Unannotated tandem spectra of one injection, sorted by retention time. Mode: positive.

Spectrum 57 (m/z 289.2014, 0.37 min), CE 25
68.900 = 23 / 99.073 = 28 / 110.003 = 23 / 115.145 = 27 /
200.133 = 29 / 202.078 = 100 / 227.880 = 24

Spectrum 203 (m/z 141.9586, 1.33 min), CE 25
58.998 = 7 / 77.008 = 6 / 82.014 = 6 / 100.024 = 100 /
101.025 = 25 / 113.964 = 3 / 118.035 = 84 / 119.036 = 19 /
123.040 = 3

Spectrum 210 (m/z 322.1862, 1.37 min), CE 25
155.067 = 14 / 202.078 = 47 / 205.056 = 100 / 206.056 = 17 /
253.759 = 15 / 317.181 = 60

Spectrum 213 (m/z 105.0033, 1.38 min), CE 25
56.965 = 1 / 58.065 = 1 / 60.081 = 1 / 68.982 = 3 /
79.018 = 1 / 84.960 = 1 / 86.993 = 32 / 87.100 = 2 /
95.049 = 1 / 105.003 = 100

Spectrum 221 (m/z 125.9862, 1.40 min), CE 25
56.965 = 21 / 60.995 = 3 / 84.960 = 100 / 88.990 = 15 /
102.022 = 31 / 102.970 = 29 / 107.001 = 50 / 108.044 = 4 /
120.032 = 7 / 120.981 = 8

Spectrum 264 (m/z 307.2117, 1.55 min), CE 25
153.003 = 33 / 155.019 = 16 / 171.014 = 100 / 172.014 = 7 /
202.078 = 9 / 221.102 = 15 / 223.118 = 13 / 239.113 = 31 /
289.201 = 19 / 307.212 = 42

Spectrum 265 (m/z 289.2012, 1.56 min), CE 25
94.091 = 22 / 110.072 = 32 / 139.130 = 20 / 150.896 = 22 /
150.938 = 22 / 156.077 = 100 / 171.014 = 35 / 202.078 = 71 /
255.978 = 21 / 266.909 = 23

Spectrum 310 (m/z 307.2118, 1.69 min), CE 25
153.003 = 26 / 155.019 = 18 / 171.014 = 100 / 172.014 = 6 /
202.078 = 6 / 221.102 = 20 / 223.118 = 13 / 239.113 = 38 /
289.201 = 17 / 307.212 = 48

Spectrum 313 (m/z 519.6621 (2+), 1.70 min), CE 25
204.087 = 10 / 261.028 = 11 / 275.576 = 9 / 283.573 = 10 /
321.049 = 14 / 373.606 = 14 / 446.634 = 100 / 447.136 = 78 /
447.637 = 14 / 519.663 = 37

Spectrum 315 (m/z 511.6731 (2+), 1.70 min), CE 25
138.055 = 36 / 168.066 = 25 / 204.087 = 68 / 263.061 = 25 /
305.072 = 41 / 366.140 = 16 / 438.645 = 100 / 439.146 = 61 /
439.646 = 32 / 511.674 = 18

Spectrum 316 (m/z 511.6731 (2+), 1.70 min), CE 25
138.055 = 44 / 168.066 = 34 / 186.076 = 21 / 204.087 = 100 /
263.061 = 21 / 305.072 = 38 / 366.140 = 23 / 438.645 = 89 /
439.146 = 86 / 439.646 = 34

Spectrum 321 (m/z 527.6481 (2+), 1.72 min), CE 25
138.055 = 30 / 168.066 = 24 / 204.087 = 100 / 277.001 = 71 /
337.022 = 16 / 366.140 = 19 / 397.043 = 55 / 454.621 = 24 /
455.123 = 17 / 512.198 = 46

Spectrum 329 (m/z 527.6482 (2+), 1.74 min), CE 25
138.055 = 30 / 168.065 = 30 / 204.087 = 100 / 277.001 = 55 /
337.022 = 16 / 366.140 = 16 / 397.044 = 34 / 438.646 = 15 /
454.621 = 19 / 455.123 = 18

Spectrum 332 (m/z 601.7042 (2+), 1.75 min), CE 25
138.055 = 37 / 168.065 = 29 / 204.087 = 100 / 305.072 = 29 /
366.140 = 38 / 438.646 = 90 / 439.148 = 55 / 511.676 = 71 /
512.177 = 39 / 512.676 = 27

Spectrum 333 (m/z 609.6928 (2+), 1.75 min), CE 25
138.055 = 18 / 168.066 = 18 / 186.076 = 13 / 204.087 = 56 /
366.140 = 59 / 446.635 = 100 / 447.137 = 56 / 519.664 = 84 /
520.167 = 44 / 520.669 = 17

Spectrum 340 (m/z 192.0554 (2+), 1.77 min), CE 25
73.028 = 28 / 123.029 = 31 / 138.034 = 31 / 143.019 = 100 /
153.040 = 21 / 169.035 = 28 / 174.076 = 21 / 174.149 = 67 /
202.078 = 43 / 221.051 = 22

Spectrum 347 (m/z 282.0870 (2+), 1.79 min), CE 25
73.028 = 18 / 147.039 = 15 / 174.045 = 30 / 174.969 = 24 /
183.050 = 64 / 183.551 = 20 / 192.055 = 100 / 192.556 = 29 /
203.040 = 22 / 263.061 = 13

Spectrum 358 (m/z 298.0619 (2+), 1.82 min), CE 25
85.028 = 50 / 174.969 = 57 / 190.020 = 46 / 199.025 = 60 /
202.078 = 50 / 208.031 = 48 / 234.990 = 100 / 253.000 = 54 /
295.012 = 87 / 300.062 = 51

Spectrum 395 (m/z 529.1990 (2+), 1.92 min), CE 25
126.055 = 10 / 138.055 = 34 / 168.066 = 27 / 186.076 = 23 /
204.087 = 100 / 205.090 = 6 / 222.097 = 10 / 366.140 = 43 /
384.150 = 7 / 512.197 = 19

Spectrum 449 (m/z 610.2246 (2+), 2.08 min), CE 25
126.055 = 8 / 138.055 = 44 / 168.066 = 35 / 186.076 = 26 /
204.087 = 100 / 205.090 = 8 / 366.140 = 96 / 367.142 = 14 /
528.192 = 14 / 569.218 = 18

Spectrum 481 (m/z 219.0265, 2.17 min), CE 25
106.976 = 21 / 126.091 = 25 / 154.086 = 100 / 202.078 = 73

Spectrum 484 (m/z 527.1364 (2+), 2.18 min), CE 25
138.055 = 22 / 168.066 = 26 / 202.078 = 30 / 204.087 = 100 /
277.001 = 74 / 337.022 = 23 / 397.044 = 39 / 454.622 = 36 /
455.123 = 23 / 527.139 = 63

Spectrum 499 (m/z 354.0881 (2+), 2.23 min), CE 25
85.028 = 35 / 150.932 = 40 / 191.039 = 37 / 202.078 = 100 /
234.989 = 35 / 263.047 = 42 / 264.069 = 36 / 277.001 = 93 /
279.001 = 44 / 397.043 = 37

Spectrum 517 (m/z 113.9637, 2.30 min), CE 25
67.054 = 66 / 69.070 = 100 / 70.029 = 100 / 72.937 = 68 /
79.054 = 74 / 81.045 = 72 / 86.060 = 72 / 90.948 = 69 /
91.057 = 82 / 96.008 = 88

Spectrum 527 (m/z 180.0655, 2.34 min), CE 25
75.044 = 7 / 80.050 = 9 / 106.065 = 21 / 108.044 = 100 /
134.060 = 34 / 137.082 = 15 / 152.071 = 74 / 162.091 = 6 /
167.055 = 7 / 180.065 = 32

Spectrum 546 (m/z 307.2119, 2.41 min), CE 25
153.004 = 3 / 155.019 = 15 / 171.014 = 100 / 172.014 = 5 /
202.078 = 7 / 221.102 = 2 / 223.118 = 9 / 239.113 = 51 /
240.114 = 5 / 307.212 = 51

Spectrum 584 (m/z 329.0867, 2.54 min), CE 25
98.984 = 100 / 171.014 = 10 / 174.992 = 15 / 176.989 = 9 /
200.023 = 9 / 202.078 = 12 / 246.028 = 6 / 252.997 = 8 /
292.103 = 14 / 320.081 = 10

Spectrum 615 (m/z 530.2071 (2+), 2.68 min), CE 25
126.055 = 8 / 138.055 = 18 / 168.066 = 15 / 173.543 = 11 /
186.076 = 22 / 202.078 = 9 / 204.087 = 100 / 205.090 = 7 /
222.097 = 39 / 366.140 = 19

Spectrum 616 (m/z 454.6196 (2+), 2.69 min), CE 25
138.055 = 31 / 168.066 = 27 / 186.076 = 23 / 202.078 = 28 /
204.087 = 70 / 277.001 = 100 / 366.140 = 73 / 381.592 = 18 /
397.044 = 57 / 512.198 = 45

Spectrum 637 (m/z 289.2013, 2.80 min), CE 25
66.086 = 27 / 109.964 = 29 / 135.132 = 29 / 139.006 = 35 /
150.941 = 33 / 155.020 = 29 / 171.015 = 54 / 176.958 = 33 /
202.078 = 100 / 258.976 = 28

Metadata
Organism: Homo sapiens
Acquired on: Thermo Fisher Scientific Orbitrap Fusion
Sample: clinical group: maternal vitamin D deficient (25-D <20 ng/mL); material: infant stool; extract: methanol; vitamin d status: Low; chromatography: Reversed phase; Phenomenex Luna C18 (100 mm x 1 mm, 3-micron, 100 angstrom Pore); sample source: Infant Stool MS Ionization
Dataset: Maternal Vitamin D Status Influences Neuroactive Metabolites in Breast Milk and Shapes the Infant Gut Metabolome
